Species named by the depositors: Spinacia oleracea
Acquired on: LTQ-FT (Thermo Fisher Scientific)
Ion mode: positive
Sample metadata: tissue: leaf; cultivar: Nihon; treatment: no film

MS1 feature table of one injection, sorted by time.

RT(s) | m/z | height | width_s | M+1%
1572 | 552.833 | 1.6e4 | 12 | -
1572 | 921.374 | 1.2e4 | 10 | -
1572 | 368.559 | 7.5e3 | 28 | -
1573 | 541.282 | 1.9e4 | 31 | -
1573 | 552.864 | 1.1e4 | 15 | -
1575 | 1139.657 | 1.3e4 | 49 | 91
1575 | 783.163 | 9.5e3 | 7 | -
1575 | 249.206 | 8.5e3 | 36 | -
1576 | 765.299 | 1.3e4 | 8 | -
1576 | 541.617 | 7.9e3 | 31 | -
1578 | 810.388 | 1.8e4 | 97 | -
1578 | 691.046 | 1.7e4 | 21 | -
1578 | 1124.685 | 1.7e4 | 51 | 47
1578 | 789.758 | 1.5e4 | 26 | -
1578 | 394.885 | 1.3e4 | 13 | -
1578 | 850.365 | 1.2e4 | 7 | -
1578 | 921.383 | 1.1e4 | 8 | -
1578 | 502.576 | 1.0e4 | 10 | -
1578 | 1105.650 | 9.8e3 | 10 | -
1578 | 692.367 | 9.1e3 | 7 | -
1580 | 614.259 | 1.9e4 | 19 | -
1580 | 460.698 | 1.2e4 | 24 | -
1580 | 394.889 | 1.1e4 | 14 | -
1580 | 425.260 | 1.1e4 | 26 | -
1580 | 1382.047 | 1.0e4 | 8 | -
1583 | 381.036 | 1.1e4 | 40 | -
1587 | 1414.652 | 2.2e4 | 9 | -
1587 | 614.274 | 2.0e4 | 14 | -
1587 | 1119.526 | 1.2e4 | 11 | 71
1587 | 309.998 | 1.0e4 | 68 | -
1587 | 587.219 | 8.3e3 | 9 | -
1587 | 266.233 | 8.1e3 | 36 | -
1587 | 359.733 | 7.6e3 | 42 | -
1589 | 1382.071 | 1.1e4 | 18 | -
1589 | 679.370 | 9.2e3 | 14 | -
1591 | 465.234 | 1.3e4 | 7 | -
1591 | 394.244 | 1.2e4 | 7 | -
1592 | 1123.682 | 2.6e4 | 49 | -
1592 | 691.058 | 2.1e4 | 18 | -
1592 | 236.184 | 2.1e4 | 12 | -
